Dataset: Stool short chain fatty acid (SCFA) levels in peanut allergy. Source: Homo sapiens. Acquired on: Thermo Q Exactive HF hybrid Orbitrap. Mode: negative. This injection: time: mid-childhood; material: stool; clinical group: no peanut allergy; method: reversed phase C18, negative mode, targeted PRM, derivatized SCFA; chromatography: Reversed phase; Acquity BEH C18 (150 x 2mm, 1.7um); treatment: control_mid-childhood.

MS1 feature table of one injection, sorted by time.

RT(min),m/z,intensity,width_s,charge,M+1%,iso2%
8.68,283.1007,9.0e3,7,-,-,-
8.68,344.1251,6.8e3,2,-,-,-
8.68,241.1319,6.8e3,2,-,-,-
8.69,339.1631,1.5e4,49,-,-,-
8.69,464.1461,7.7e3,1,-,-,-
8.69,239.9346,7.5e3,48,-,-,-
8.69,156.9147,7.1e3,3,-,-,-
8.69,222.9056,6.9e3,6,-,-,-
8.69,417.1164,1.2e4,3,-,-,-
8.69,439.1406,8.3e3,13,-,-,-
8.69,217.1075,6.6e3,5,-,-,-
8.69,200.1284,7.6e3,27,-,-,-
8.70,409.1300,1.1e4,14,-,-,-
8.70,269.1392,8.6e3,12,-,-,-
8.70,415.0598,7.0e3,11,-,-,-
8.70,202.9602,6.5e3,27,-,-,-
8.71,275.9058,8.5e3,15,-,-,-
8.71,329.1603,6.8e3,5,-,-,-
8.71,236.1035,6.5e3,15,-,-,-
8.71,358.1043,2.2e4,3,-,-,-
8.71,174.9963,1.6e4,20,-,-,-
8.71,181.0156,1.0e4,23,-,-,-
8.71,219.9495,8.9e3,60,-,-,-
8.72,347.0722,2.2e4,15,-,-,-
8.72,198.9219,7.6e3,8,-,-,-
8.72,198.0924,2.5e4,3,-,-,-
8.72,337.0435,8.2e3,4,-,-,-
8.72,371.1894,6.6e3,4,-,-,-
8.72,173.0445,6.5e3,5,-,-,-
8.72,244.9391,6.5e3,4,-,-,-
8.73,254.9053,9.2e3,46,-,-,-
8.73,196.9211,9.1e3,59,-,-,-
8.73,258.1061,8.3e3,14,-,-,-
8.73,261.8920,1.1e4,58,-,-,-
8.73,324.9422,6.5e3,13,-,-,-
8.74,244.9850,7.5e3,9,-,-,-
8.74,361.2020,7.5e3,3,-,-,-
8.74,319.8888,7.2e3,24,-,-,-
8.75,373.1500,1.6e4,7,-,-,-
8.76,425.1614,1.8e4,6,-,-,-
8.76,252.8831,6.6e3,11,-,-,-
8.76,387.8760,6.8e3,12,-,-,-
8.76,222.9055,6.7e3,1,-,-,-
8.77,182.1374,1.0e4,2,-,-,-
8.77,464.8782,6.6e3,16,-,-,-
8.77,218.9337,1.1e4,60,-,-,-
8.77,236.0672,9.6e3,2,-,-,-
8.77,386.8620,8.0e3,47,-,-,-
8.77,411.8545,7.9e3,12,-,-,-
8.77,352.9118,6.8e3,3,-,-,-
8.77,424.9114,7.1e3,11,-,-,-
8.77,154.9894,6.6e3,4,-,-,-
8.78,293.8846,1.7e4,61,-,-,-
8.78,280.0881,1.1e4,15,-,-,-
8.78,242.8744,1.1e4,3,-,-,-
8.78,355.1115,7.3e3,10,-,-,-
8.78,170.9844,1.1e4,61,-,-,-
8.78,166.0135,7.6e3,3,-,-,-
8.78,274.9600,6.8e3,7,-,-,-
8.79,430.9280,7.5e3,9,-,-,-
8.79,322.1154,9.9e3,2,-,-,-
8.79,337.8887,7.3e3,28,-,-,-
8.79,385.1112,7.3e3,1,-,-,-
8.80,273.1342,9.7e3,18,-,-,-
8.80,358.0921,8.5e3,2,-,-,-
8.80,312.9350,7.2e3,60,-,-,-
8.80,375.8775,1.5e4,63,-,-,-
8.80,447.1433,7.0e3,13,-,-,-
8.81,352.8533,2.0e4,85,-,-,-
8.81,398.8863,8.0e3,25,-,-,-
8.81,170.8322,7.3e3,15,-,-,-
8.81,288.9143,7.1e3,11,-,-,-
8.81,465.2464,1.7e4,4,-,-,-
8.81,415.1010,1.1e4,3,-,-,-
8.81,244.8877,7.2e3,30,-,-,-
8.81,225.9151,7.0e3,22,-,-,-
8.81,315.8773,6.6e3,4,-,-,-
8.82,265.8752,2.8e4,3,-,-,-
8.82,491.1841,1.8e4,3,1,34,39
8.82,482.2367,9.2e3,5,-,-,-
8.82,286.9695,8.4e3,33,-,-,-
8.82,168.9479,6.6e3,19,-,-,-
8.82,209.8331,1.8e4,59,-,-,-
8.82,213.1125,1.1e4,10,-,-,-
8.82,416.2290,1.1e4,3,-,-,-
8.82,271.1550,1.1e4,5,-,-,-
8.82,267.8724,7.0e3,3,-,-,-
8.82,187.0603,6.5e3,12,-,-,-
8.83,358.1410,2.4e4,7,-,-,-
8.83,349.1089,1.4e4,5,-,-,-
8.83,345.1705,1.3e4,3,-,-,-
8.83,318.8746,1.2e4,60,-,-,-
8.83,227.1283,1.2e4,9,-,-,-
8.83,470.2042,9.1e3,2,-,-,-
8.83,259.9090,7.2e3,10,-,-,-
8.83,359.1335,7.1e3,6,-,-,-
8.83,291.8834,1.4e4,61,-,-,-
8.83,150.9457,1.2e4,61,-,-,-
8.83,344.1252,9.6e3,15,-,-,-
8.83,307.1185,7.4e3,4,-,-,-
8.83,189.0760,6.8e3,3,-,-,-
8.83,162.0186,6.7e3,5,-,-,-
8.84,353.1426,1.9e4,13,-,-,-
8.84,215.0092,1.6e4,2,-,-,-
8.84,385.1326,7.7e3,38,-,-,-
8.84,425.1251,1.6e4,8,-,-,-
8.84,228.9936,8.3e3,19,-,-,-
8.84,210.9493,7.4e3,5,-,-,-
8.85,265.9104,7.2e3,4,-,-,-
8.85,472.1583,2.2e4,3,-,-,-
8.85,362.8752,7.9e3,3,-,-,-
8.86,174.0011,8.8e3,33,-,-,-
8.86,350.9234,7.4e3,13,-,-,-
8.86,267.8866,7.3e3,20,-,-,-
8.86,369.9466,6.9e3,1,-,-,-
8.86,187.9409,6.7e3,18,-,-,-
8.86,257.1391,2.5e4,7,-,-,-
8.87,288.9531,1.1e4,60,-,-,-
8.87,189.9203,7.0e3,3,-,-,-
8.87,184.8951,6.8e3,3,-,-,-
8.87,376.9036,1.5e4,62,-,-,-
8.87,216.8981,7.8e3,3,-,-,-
8.87,362.9022,7.0e3,21,-,-,-
8.87,411.8934,6.9e3,27,-,-,-
8.87,175.0602,6.9e3,3,-,-,-
8.87,393.8935,6.8e3,5,-,-,-
8.88,219.8448,6.6e3,5,-,-,-
8.88,214.1068,6.8e3,4,-,-,-
8.89,349.1210,9.7e3,3,-,-,-
8.89,247.8898,6.5e3,15,-,-,-
8.89,312.0658,1.3e4,2,-,-,-
8.89,376.1399,1.1e4,2,-,-,-
8.90,322.1405,2.6e4,3,-,-,-
8.90,303.0731,8.5e3,2,-,-,-
8.91,377.2179,7.5e3,12,-,-,-
8.91,265.8506,2.0e4,62,-,-,-
8.91,182.9205,6.5e3,17,-,-,-
8.92,426.8479,7.4e3,17,-,-,-
8.93,257.1755,8.7e3,14,-,-,-
8.94,159.1015,1.9e4,14,-,-,-
8.94,174.9962,1.7e4,15,-,-,-
8.94,246.9648,1.5e4,61,-,-,-
8.94,469.1085,1.3e4,2,-,-,-
8.94,314.1686,8.2e3,10,-,-,-
8.94,173.1174,8.0e3,36,-,-,-
8.94,274.9599,6.4e3,3,-,-,-
8.94,361.2018,1.0e4,2,-,-,-
8.94,425.1614,1.9e4,6,-,-,-
8.94,359.1703,1.0e4,11,-,-,-
8.95,371.1167,2.0e4,4,-,-,-
8.95,452.1936,8.0e3,2,-,-,-
8.95,209.0118,6.7e3,4,-,-,-
8.95,358.1773,2.9e4,7,-,-,-
8.95,169.8327,8.0e3,18,-,-,-
8.95,238.1136,7.9e3,4,-,-,-
8.96,180.0293,1.3e4,17,-,-,-
8.97,305.0980,1.7e4,4,-,-,-
8.97,380.1593,8.1e3,13,-,-,-
8.97,185.0422,6.5e3,14,-,-,-
8.97,387.8758,6.4e3,2,-,-,-
8.97,464.8780,6.4e3,6,-,-,-
8.97,372.1565,2.4e4,17,-,-,-
8.97,259.1548,1.1e4,4,-,-,-
8.97,176.0997,1.0e4,2,-,-,-
8.97,329.1103,9.8e3,2,-,-,-
8.97,334.1019,7.2e3,3,-,-,-
8.97,244.9850,7.1e3,6,-,-,-
8.97,197.8071,7.1e3,4,-,-,-
8.97,266.9943,6.8e3,12,-,-,-
8.98,164.0455,7.3e3,37,-,-,-
8.98,369.1374,7.0e3,8,-,-,-
8.98,245.1026,6.4e3,32,-,-,-
8.98,344.1440,1.4e4,3,-,-,-
8.98,393.8934,6.8e3,5,-,-,-
8.99,273.1705,9.4e3,5,-,-,-
8.99,287.1498,6.7e3,7,-,-,-
8.99,165.9296,6.5e3,8,-,-,-
8.99,227.0378,1.4e4,6,-,-,-
8.99,373.1324,8.3e3,5,-,-,-
8.99,227.0531,7.4e3,10,-,-,-
8.99,197.9223,7.2e3,20,-,-,-
9.00,430.9280,6.9e3,4,-,-,-
9.00,337.8887,6.7e3,2,-,-,-
9.00,357.1549,6.5e3,10,-,-,-
9.00,229.1440,6.5e3,4,-,-,-
9.00,387.8758,6.5e3,7,-,-,-
9.01,409.1300,2.6e4,6,-,-,-
9.01,285.1341,6.4e3,16,-,-,-
9.01,233.9464,8.7e3,17,-,-,-
9.01,283.1548,7.4e3,7,-,-,-
9.01,168.9479,7.2e3,4,-,-,-
9.01,224.9122,6.9e3,20,-,-,-
9.01,371.1895,6.4e3,5,-,-,-
9.02,322.8865,1.5e4,60,-,-,-
9.02,472.2198,7.5e3,2,-,-,-
9.02,399.1011,8.3e3,2,-,-,-
9.03,369.1739,9.8e3,26,-,-,-
9.03,385.1325,7.3e3,8,-,-,-
9.03,366.1435,7.0e3,23,-,-,-
9.03,162.0186,9.0e3,2,-,-,-
